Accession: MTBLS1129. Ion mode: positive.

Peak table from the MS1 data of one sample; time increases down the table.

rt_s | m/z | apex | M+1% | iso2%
382 | 400.705 | 2.2e4 | - | -
382 | 516.387 | 1.9e4 | 27 | -
382 | 472.360 | 2.8e4 | 28 | -
382 | 509.285 | 8.8e3 | 31 | -
382 | 437.199 | 5.1e3 | - | -
382 | 147.035 | 3.7e3 | - | -
382 | 121.064 | 3.5e3 | - | -
383 | 428.335 | 2.5e4 | 22 | -
383 | 271.154 | 1.2e4 | 16 | -
383 | 405.466 | 1.0e4 | - | -
383 | 465.260 | 7.3e3 | 29 | -
383 | 356.280 | 6.9e3 | - | -
383 | 315.180 | 5.8e3 | - | -
383 | 713.437 | 4.7e3 | - | -
383 | 449.504 | 4.2e3 | - | -
383 | 236.999 | 3.8e3 | - | -
383 | 384.305 | 1.0e4 | - | -
383 | 408.291 | 8.3e3 | 28 | -
383 | 377.207 | 4.1e3 | - | -
383 | 317.208 | 2.0e4 | 20 | -
383 | 255.945 | 9.9e3 | - | -
383 | 399.767 | 8.1e3 | - | -
383 | 198.940 | 5.0e3 | - | -
383 | 463.264 | 4.2e3 | - | -
383 | 337.104 | 3.7e3 | - | -
384 | 167.013 | 1.1e4 | - | -
384 | 272.936 | 6.2e3 | - | -
384 | 231.907 | 4.4e3 | - | -
384 | 142.977 | 2.3e4 | - | -
384 | 143.996 | 1.4e4 | - | -
384 | 110.008 | 1.2e4 | 16 | -
384 | 184.003 | 9.3e3 | - | -
384 | 239.966 | 7.0e3 | 19 | 24
384 | 337.273 | 4.7e3 | - | -
384 | 151.035 | 4.5e3 | - | -
384 | 165.047 | 3.9e3 | - | -
384 | 84.960 | 2.3e4 | - | -
384 | 303.232 | 9.0e3 | 22 | -
384 | 160.987 | 4.0e3 | - | -
384 | 301.075 | 3.9e3 | - | -
385 | 327.247 | 6.2e3 | - | -
385 | 232.927 | 4.9e3 | - | -
385 | 125.085 | 4.8e3 | - | -
385 | 217.104 | 4.0e3 | - | -
386 | 329.246 | 4.6e3 | - | -
386 | 316.229 | 1.1e4 | - | -
386 | 284.330 | 1.9e4 | - | -
386 | 279.096 | 1.1e4 | - | -
386 | 278.604 | 9.5e3 | - | -
386 | 725.554 | 9.4e3 | - | -
386 | 470.383 | 8.0e3 | - | -
386 | 581.253 | 5.7e3 | - | -
386 | 586.236 | 4.8e3 | - | -
386 | 564.261 | 4.1e3 | 55 | -
386 | 287.608 | 4.0e3 | - | -
386 | 587.159 | 3.9e3 | - | -
386 | 475.412 | 3.9e3 | - | -
386 | 780.547 | 3.7e3 | 49 | -
386 | 251.645 | 1.9e4 | 40 | -
386 | 536.229 | 8.9e3 | 31 | 48
386 | 301.608 | 8.3e3 | 34 | -
386 | 808.582 | 5.8e3 | 44 | 49
386 | 586.243 | 5.2e3 | - | -
386 | 510.273 | 4.9e3 | - | -
386 | 780.553 | 3.6e3 | 51 | -
386 | 366.173 | 3.5e3 | - | -
387 | 480.817 | 2.0e4 | 31 | -
387 | 251.642 | 1.9e4 | 40 | -
387 | 498.231 | 1.7e4 | - | -
387 | 459.242 | 1.6e4 | - | -
387 | 457.202 | 1.5e4 | 22 | -
387 | 308.294 | 1.2e4 | 24 | -
387 | 419.252 | 4.4e3 | - | -
387 | 252.643 | 4.0e3 | - | -
387 | 475.417 | 3.5e3 | - | -
387 | 629.312 | 2.4e4 | 26 | -
387 | 539.278 | 1.1e4 | 54 | -
387 | 531.290 | 5.6e3 | 54 | -
387 | 448.339 | 5.0e3 | - | -
387 | 422.300 | 4.6e3 | - | -
387 | 788.616 | 4.3e3 | - | -
387 | 959.604 | 3.6e3 | - | -
387 | 512.316 | 1.0e4 | 75 | -
387 | 644.261 | 6.4e3 | - | -
387 | 283.261 | 4.9e3 | - | -
387 | 508.752 | 4.8e3 | - | -
388 | 544.759 | 1.2e4 | - | -
388 | 497.248 | 1.0e4 | 46 | -
388 | 331.624 | 6.0e3 | 33 | -
388 | 757.920 | 5.7e3 | - | -
388 | 321.208 | 4.6e3 | - | -
388 | 489.775 | 4.1e3 | - | -
388 | 322.630 | 2.8e4 | 12 | 6
388 | 289.658 | 2.6e4 | 29 | -
388 | 623.298 | 2.0e4 | 27 | -
388 | 955.543 | 1.5e4 | - | -
388 | 528.361 | 1.2e4 | - | -
388 | 533.842 | 1.2e4 | 44 | -
388 | 426.731 | 9.5e3 | - | -
388 | 280.959 | 8.4e3 | - | -
388 | 240.099 | 7.5e3 | - | -
388 | 288.642 | 4.8e3 | - | -
388 | 583.814 | 4.7e3 | 53 | -
388 | 368.353 | 4.5e3 | - | -
388 | 491.311 | 2.2e4 | 64 | -
388 | 625.454 | 1.7e4 | 33 | -
388 | 184.073 | 1.6e4 | - | -
388 | 524.157 | 1.4e4 | - | -
388 | 802.001 | 1.3e4 | 97 | -
388 | 314.644 | 1.1e4 | 49 | -
388 | 590.330 | 1.1e4 | 38 | 21
388 | 239.636 | 1.0e4 | - | -
388 | 282.652 | 1.0e4 | - | -
388 | 373.871 | 9.5e3 | 56 | -
388 | 477.777 | 7.3e3 | - | -
388 | 804.999 | 6.6e3 | 99 | -
388 | 526.887 | 6.5e3 | - | -
388 | 759.971 | 4.7e3 | - | -
388 | 836.498 | 4.6e3 | 94 | -
388 | 395.253 | 4.5e3 | - | -
388 | 159.946 | 3.7e3 | - | -
388 | 501.300 | 3.7e3 | - | -
389 | 439.793 | 1.8e4 | - | -
389 | 420.287 | 1.6e4 | - | -
389 | 417.236 | 1.6e4 | 20 | -
389 | 552.317 | 1.0e4 | 63 | -
389 | 510.286 | 1.0e4 | 62 | -
389 | 717.942 | 9.9e3 | 73 | -
389 | 364.261 | 9.0e3 | - | -
389 | 508.285 | 9.0e3 | 44 | -
389 | 770.959 | 8.3e3 | 86 | -
389 | 247.630 | 7.9e3 | - | -
389 | 251.152 | 7.8e3 | - | -
389 | 736.915 | 7.6e3 | 73 | -
389 | 290.639 | 7.4e3 | 36 | -
389 | 521.829 | 7.0e3 | - | -
389 | 271.650 | 6.9e3 | - | -
389 | 550.316 | 6.6e3 | 50 | -
389 | 507.287 | 5.8e3 | - | -
389 | 509.282 | 5.2e3 | - | -
389 | 981.609 | 5.1e3 | - | -
389 | 628.287 | 4.4e3 | - | -
389 | 578.278 | 4.2e3 | - | -
389 | 387.195 | 4.2e3 | - | -
389 | 345.169 | 3.7e3 | - | -
389 | 728.930 | 3.7e3 | 90 | -
389 | 456.218 | 2.2e4 | - | -
389 | 474.228 | 1.6e4 | - | -
389 | 913.529 | 1.3e4 | 52 | 18
389 | 479.300 | 1.0e4 | 42 | -
389 | 323.135 | 9.0e3 | - | -
389 | 247.633 | 8.5e3 | 25 | -
389 | 230.638 | 8.0e3 | 38 | -
389 | 482.586 | 7.8e3 | - | -
389 | 476.744 | 6.2e3 | - | -
389 | 612.320 | 5.0e3 | - | -
389 | 645.274 | 4.7e3 | - | -
389 | 468.255 | 3.6e3 | - | -
389 | 506.278 | 1.0e4 | - | -
389 | 257.601 | 9.3e3 | - | -
389 | 494.216 | 7.2e3 | 40 | 46
389 | 539.238 | 7.2e3 | - | -
389 | 451.211 | 6.7e3 | - | -
390 | 566.315 | 5.3e3 | - | -
390 | 544.230 | 4.0e3 | - | -
390 | 480.566 | 1.2e4 | - | -
390 | 503.328 | 1.1e4 | - | -
390 | 125.083 | 4.0e3 | - | -
390 | 564.294 | 6.4e3 | 29 | -
390 | 530.322 | 5.5e3 | - | -
391 | 562.243 | 6.7e3 | - | -
391 | 400.302 | 5.3e3 | - | -
391 | 570.353 | 3.8e3 | - | -
391 | 548.374 | 1.0e4 | 32 | -
391 | 279.092 | 1.0e4 | - | -
391 | 594.353 | 9.4e3 | 32 | -
391 | 468.307 | 7.9e3 | 20 | -
392 | 533.387 | 1.2e4 | - | -
392 | 305.663 | 9.3e3 | 32 | -
392 | 625.391 | 7.7e3 | 35 | -
392 | 428.333 | 5.3e3 | - | -
392 | 300.992 | 9.8e3 | 17 | 15
392 | 363.319 | 7.8e3 | - | -
392 | 421.233 | 3.7e3 | - | -
393 | 274.656 | 8.5e3 | - | -
393 | 343.286 | 4.4e3 | - | -
393 | 282.907 | 3.5e3 | - | -
393 | 406.274 | 1.6e4 | - | -
393 | 383.406 | 1.2e4 | - | -
393 | 399.177 | 1.2e4 | - | -
393 | 398.360 | 9.3e3 | 27 | -
393 | 301.142 | 6.1e3 | 21 | -
393 | 259.153 | 4.8e3 | - | -
393 | 637.262 | 4.3e3 | 32 | -
393 | 790.555 | 5.3e3 | 44 | -
393 | 371.101 | 5.1e3 | 33 | 27
393 | 355.067 | 5.0e3 | - | -
394 | 411.094 | 2.7e4 | 32 | 21
394 | 342.337 | 2.6e4 | - | -
394 | 255.945 | 8.7e3 | - | -
394 | 327.252 | 8.6e3 | - | -
394 | 272.936 | 5.4e3 | - | -
394 | 621.298 | 4.1e3 | - | -
394 | 229.142 | 4.0e3 | - | -
394 | 319.136 | 3.8e3 | - | -
394 | 236.999 | 3.6e3 | - | -
395 | 239.966 | 6.5e3 | - | -
395 | 746.524 | 4.7e3 | 36 | -
395 | 139.018 | 3.9e3 | - | -
395 | 143.996 | 1.3e4 | - | -
395 | 167.013 | 1.0e4 | - | -
395 | 128.019 | 6.7e3 | - | -
395 | 184.003 | 8.8e3 | - | -
395 | 326.377 | 7.1e3 | 23 | -
395 | 82.015 | 4.5e3 | - | -
395 | 231.907 | 4.0e3 | - | -
395 | 126.991 | 3.6e3 | - | -
396 | 702.496 | 6.4e3 | - | -
396 | 702.504 | 6.8e3 | - | -
396 | 229.139 | 4.2e3 | - | -
396 | 824.538 | 3.7e3 | 47 | -
397 | 824.531 | 3.7e3 | 48 | -
397 | 658.472 | 1.0e4 | 31 | -
397 | 507.326 | 5.9e3 | - | -
397 | 440.411 | 1.1e4 | 29 | -
397 | 416.372 | 4.8e3 | - | -
398 | 464.703 | 1.0e4 | - | -
398 | 482.234 | 9.1e3 | - | -
398 | 274.165 | 7.0e3 | - | -
398 | 565.254 | 5.9e3 | 25 | -
398 | 310.310 | 4.1e3 | - | -
398 | 244.146 | 3.9e3 | 52 | -
398 | 273.667 | 2.7e4 | 29 | -
398 | 530.358 | 2.1e4 | 23 | -
398 | 292.300 | 8.9e3 | 24 | -
398 | 443.247 | 7.8e3 | - | -
398 | 270.609 | 7.8e3 | - | -
398 | 483.286 | 6.3e3 | 61 | -
398 | 441.204 | 5.1e3 | - | -
398 | 592.328 | 4.3e3 | 32 | -
398 | 810.587 | 3.6e3 | - | -
398 | 614.447 | 1.0e4 | 29 | -
398 | 279.092 | 1.0e4 | - | -
398 | 243.647 | 8.9e3 | 23 | -
398 | 525.312 | 4.7e3 | - | -
398 | 520.233 | 4.2e3 | 42 | -
399 | 632.322 | 6.5e3 | 37 | -
399 | 285.674 | 5.3e3 | - | -
399 | 548.613 | 4.4e3 | - | -
399 | 335.640 | 4.1e3 | - | -
399 | 762.586 | 3.9e3 | - | -
399 | 528.344 | 3.7e3 | - | -
399 | 463.211 | 4.2e3 | - | -
399 | 253.633 | 9.9e3 | 28 | -
399 | 272.659 | 6.7e3 | 35 | -
399 | 575.377 | 4.0e3 | - | -
399 | 490.289 | 7.9e3 | 30 | -
399 | 272.936 | 4.4e3 | - | -
400 | 309.279 | 1.2e4 | - | -
400 | 736.482 | 9.2e3 | 37 | -
400 | 217.104 | 5.0e3 | - | -
400 | 343.286 | 5.4e3 | - | -
400 | 531.351 | 4.1e3 | - | -
400 | 705.587 | 3.9e3 | - | -
400 | 231.907 | 3.8e3 | - | -
401 | 510.585 | 1.4e4 | - | -
401 | 594.306 | 1.2e4 | 30 | -
401 | 283.661 | 8.5e3 | - | -
401 | 526.397 | 5.7e3 | - | -
401 | 611.296 | 3.6e3 | 39 | -
401 | 316.630 | 4.9e3 | - | -
401 | 440.375 | 4.7e3 | - | -
402 | 280.157 | 5.1e3 | - | -
402 | 360.361 | 8.6e3 | - | -
402 | 692.458 | 8.4e3 | 38 | 10
402 | 272.933 | 4.6e3 | - | -
402 | 151.096 | 1.3e4 | - | -
402 | 394.350 | 8.5e3 | - | -
402 | 345.195 | 6.0e3 | - | -
402 | 366.321 | 3.9e3 | - | -
402 | 722.505 | 3.8e3 | 51 | -
402 | 311.277 | 3.5e3 | - | -
403 | 343.226 | 1.1e4 | 19 | -
403 | 389.222 | 7.9e3 | 24 | -
403 | 327.578 | 7.2e3 | - | -
403 | 172.112 | 4.9e3 | 24 | -
403 | 150.101 | 4.6e3 | - | -
403 | 443.295 | 3.5e3 | - | -
403 | 229.142 | 4.5e3 | - | -
403 | 228.233 | 1.4e4 | - | -
403 | 678.478 | 5.0e3 | 41 | -
404 | 542.439 | 7.4e3 | 31 | -
404 | 272.936 | 4.8e3 | - | -
404 | 648.429 | 7.2e3 | - | -
404 | 245.635 | 5.9e3 | - | -
404 | 474.293 | 5.3e3 | - | -
404 | 237.002 | 3.6e3 | - | -
404 | 634.451 | 6.4e3 | - | -
405 | 426.356 | 6.5e3 | - | -
405 | 232.927 | 4.8e3 | - | -
405 | 538.348 | 4.3e3 | - | -
405 | 160.987 | 3.8e3 | - | -
405 | 231.910 | 3.6e3 | - | -
405 | 115.963 | 8.7e3 | 13 | -
405 | 394.365 | 3.7e3 | - | -
405 | 231.904 | 3.7e3 | - | -
406 | 82.015 | 4.1e3 | - | -
406 | 604.404 | 7.3e3 | 30 | -
406 | 494.321 | 1.4e4 | 21 | -
406 | 590.427 | 7.1e3 | 35 | -
407 | 337.104 | 4.4e3 | - | -
407 | 272.933 | 5.0e3 | - | -
407 | 261.130 | 4.6e3 | - | -
408 | 677.339 | 1.1e4 | 37 | 25
408 | 534.389 | 4.6e3 | 25 | -
408 | 437.195 | 3.7e3 | - | -
408 | 394.269 | 1.1e4 | 26 | -
408 | 287.662 | 7.6e3 | - | -
408 | 546.400 | 7.1e3 | - | -
408 | 560.380 | 5.6e3 | - | -
408 | 349.277 | 3.7e3 | - | -
408 | 502.373 | 4.9e3 | - | -
408 | 558.350 | 4.4e3 | - | -
408 | 133.063 | 4.2e3 | - | -
408 | 507.326 | 3.9e3 | - | -
409 | 226.157 | 4.1e3 | - | -
409 | 421.272 | 4.0e3 | - | -
409 | 400.273 | 6.2e3 | - | -
409 | 463.301 | 4.6e3 | - | -
409 | 362.243 | 4.5e3 | - | -
409 | 398.761 | 3.9e3 | - | -
410 | 419.275 | 5.4e3 | 30 | -
410 | 759.570 | 5.0e3 | - | -
410 | 151.035 | 4.3e3 | - | -
410 | 472.399 | 4.1e3 | - | -
410 | 229.139 | 4.6e3 | - | -
410 | 516.361 | 4.0e3 | - | -
410 | 507.268 | 3.7e3 | - | -
410 | 360.363 | 2.6e4 | 25 | -
410 | 705.582 | 5.5e3 | - | -
411 | 474.295 | 1.4e4 | 23 | -
411 | 245.635 | 1.2e4 | 30 | -
411 | 490.259 | 6.3e3 | - | -
411 | 447.217 | 5.6e3 | 20 | -
411 | 516.353 | 4.6e3 | 33 | -
411 | 399.258 | 4.2e3 | - | -
411 | 428.747 | 1.8e4 | 13 | -
411 | 574.387 | 6.9e3 | 29 | -
411 | 603.534 | 5.0e3 | - | -
411 | 346.268 | 3.7e3 | - | -
412 | 496.375 | 9.0e3 | - | -
412 | 313.272 | 4.8e3 | - | -
412 | 722.516 | 4.4e3 | - | -
412 | 428.851 | 3.9e3 | - | -
412 | 324.291 | 3.7e3 | - | -
412 | 494.360 | 6.4e3 | 26 | -
412 | 391.281 | 4.4e3 | - | -
413 | 477.229 | 8.1e3 | - | -
413 | 504.307 | 2.3e4 | 21 | -
413 | 285.241 | 6.3e3 | - | -
413 | 400.273 | 5.9e3 | 43 | -
413 | 260.638 | 2.1e4 | 40 | -
413 | 520.270 | 9.4e3 | 27 | -
414 | 375.250 | 8.8e3 | 20 | -
414 | 330.246 | 4.7e3 | - | -
414 | 354.282 | 4.4e3 | - | -
414 | 353.270 | 7.8e3 | - | -
414 | 476.376 | 5.6e3 | 32 | -
414 | 240.099 | 4.2e3 | - | -
414 | 562.327 | 4.3e3 | - | -
415 | 524.607 | 1.4e4 | - | -
415 | 608.324 | 1.2e4 | 36 | 8
415 | 279.092 | 1.1e4 | - | -
415 | 184.073 | 1.0e4 | - | -
415 | 476.370 | 5.8e3 | 31 | -
415 | 323.638 | 5.7e3 | 38 | -
415 | 282.676 | 3.7e3 | - | -
415 | 506.360 | 4.5e3 | - | -
415 | 705.588 | 5.8e3 | 31 | -
415 | 538.344 | 3.7e3 | - | -
416 | 312.364 | 1.1e4 | - | -
416 | 255.942 | 5.7e3 | - | -
416 | 504.345 | 3.9e3 | - | -
417 | 272.933 | 3.9e3 | - | -
417 | 184.003 | 6.6e3 | - | -
418 | 627.533 | 7.1e3 | 41 | -
418 | 478.328 | 1.6e4 | 23 | -
418 | 399.769 | 1.5e4 | - | -
418 | 309.203 | 9.0e3 | 19 | -
418 | 261.130 | 4.7e3 | - | -
418 | 225.911 | 1.0e4 | - | -
418 | 217.104 | 6.8e3 | - | -
418 | 603.531 | 5.6e3 | 46 | -
418 | 362.237 | 4.6e3 | - | -
418 | 117.959 | 3.7e3 | - | -
419 | 413.271 | 5.9e3 | - | -
419 | 450.291 | 5.2e3 | - | -
419 | 134.117 | 5.0e3 | - | -
419 | 730.532 | 4.1e3 | - | -
419 | 297.240 | 4.0e3 | - | -
